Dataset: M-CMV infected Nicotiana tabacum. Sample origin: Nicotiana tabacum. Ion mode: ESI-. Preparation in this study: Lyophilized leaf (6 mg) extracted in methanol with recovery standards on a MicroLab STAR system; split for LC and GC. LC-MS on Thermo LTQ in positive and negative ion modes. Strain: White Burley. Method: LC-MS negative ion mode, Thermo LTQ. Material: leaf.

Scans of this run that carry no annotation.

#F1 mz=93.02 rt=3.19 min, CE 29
strong (>30%): 92.75
weak (<5%): 61.07 74.00 89.99

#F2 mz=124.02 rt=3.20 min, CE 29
strong (>30%): 61.71 79.71 123.85
medium (5-30%): 79.10 91.89 104.82
weak (<5%): 90.87 92.81 103.88 105.87

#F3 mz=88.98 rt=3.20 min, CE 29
strong (>30%): 87.94 88.77

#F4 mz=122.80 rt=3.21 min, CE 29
strong (>30%): 122.77
medium (5-30%): 77.69 103.81 104.86
weak (<5%): 58.67 59.73 92.93 93.85 94.97 101.76 107.91

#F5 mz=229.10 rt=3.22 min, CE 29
strong (>30%): 129.97 185.07
medium (5-30%): 186.09
weak (<5%): 131.02

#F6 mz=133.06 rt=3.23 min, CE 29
strong (>30%): 132.92
weak (<5%): 114.79

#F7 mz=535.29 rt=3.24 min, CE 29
strong (>30%): 503.32
medium (5-30%): 504.26 517.27

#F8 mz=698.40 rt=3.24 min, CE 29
strong (>30%): 666.31 667.30

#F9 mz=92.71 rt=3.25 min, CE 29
strong (>30%): 92.74

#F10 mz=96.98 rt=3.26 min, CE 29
strong (>30%): 96.74
weak (<5%): 52.72

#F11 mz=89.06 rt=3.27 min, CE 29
strong (>30%): 88.77
medium (5-30%): 87.89

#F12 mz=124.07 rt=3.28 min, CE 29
strong (>30%): 61.61 79.59 124.03
medium (5-30%): 78.97 104.13 104.80
weak (<5%): 91.95

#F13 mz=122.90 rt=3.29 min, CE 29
strong (>30%): 122.79
weak (<5%): 59.69 77.65 78.92 85.00 90.93 92.90 101.85 103.87 104.86 107.93

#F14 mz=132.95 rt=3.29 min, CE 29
strong (>30%): 132.94
weak (<5%): 114.95

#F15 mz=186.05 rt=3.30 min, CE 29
strong (>30%): 123.85 124.95 146.81 147.92 165.93 166.86 167.96
medium (5-30%): 88.94 90.84 91.91 92.90 102.90 114.89 115.92 116.99 121.78 122.93 133.97 134.93 135.90 140.19 140.89 141.84 145.83 148.89 154.00 154.95 169.01

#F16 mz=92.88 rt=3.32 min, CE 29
strong (>30%): 92.79
weak (<5%): 73.88

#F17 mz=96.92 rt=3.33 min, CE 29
strong (>30%): 96.80
weak (<5%): 52.64

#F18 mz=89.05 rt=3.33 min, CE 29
strong (>30%): 88.83
weak (<5%): 74.89

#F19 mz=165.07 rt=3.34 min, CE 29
strong (>30%): 136.97 146.74 148.91 164.96
medium (5-30%): 59.69 73.49 74.91 84.88 86.92 92.97 99.63 100.78 101.90 102.67 118.12 119.73 120.86 131.83 132.91 133.88 135.00 135.99 148.03 149.93
weak (<5%): 60.84 83.92 88.80 137.90

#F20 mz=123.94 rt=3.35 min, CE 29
strong (>30%): 61.73 79.74 123.87
medium (5-30%): 79.03 104.75
weak (<5%): 103.94

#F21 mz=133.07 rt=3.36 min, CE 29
strong (>30%): 132.90
weak (<5%): 88.89 114.90

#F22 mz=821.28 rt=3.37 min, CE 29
strong (>30%): 698.33
weak (<5%): 666.46 789.46

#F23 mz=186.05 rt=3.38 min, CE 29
strong (>30%): 124.05 125.05 147.02 148.00 165.89 166.97 168.02
medium (5-30%): 89.80 90.78 91.76 92.74 93.75 110.83 114.82 115.87 116.87 121.85 122.86 134.68 135.88 140.98 145.97 148.90 153.97 154.83 155.97 185.97
weak (<5%): 87.81

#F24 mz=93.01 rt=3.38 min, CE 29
strong (>30%): 92.80
weak (<5%): 72.10

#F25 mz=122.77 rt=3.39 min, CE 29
strong (>30%): 122.76
medium (5-30%): 59.69
weak (<5%): 58.84 77.78 85.03 90.76 101.96 103.88 104.95

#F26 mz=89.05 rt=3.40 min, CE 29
strong (>30%): 88.75
weak (<5%): 74.88

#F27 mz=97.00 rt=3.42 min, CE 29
strong (>30%): 96.66
weak (<5%): 52.03 52.66

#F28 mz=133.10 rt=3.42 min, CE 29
strong (>30%): 132.97
weak (<5%): 86.88 114.73

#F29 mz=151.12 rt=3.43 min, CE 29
strong (>30%): 132.77 150.91
medium (5-30%): 88.69 98.77 99.80 118.82 121.96 131.05 132.15
weak (<5%): 50.85 58.78 70.81 77.89 100.87 105.74 106.88 107.86 112.86 120.97 122.97 130.33 133.88 135.77

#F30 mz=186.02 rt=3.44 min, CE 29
strong (>30%): 123.88 124.94 141.00 146.92 148.04 166.09 166.97 168.00
medium (5-30%): 72.76 89.77 90.78 91.80 92.67 93.94 110.69 115.61 116.90 121.78 122.94 134.85 139.91 143.09 146.04 148.87 154.91 164.89 168.96 186.10
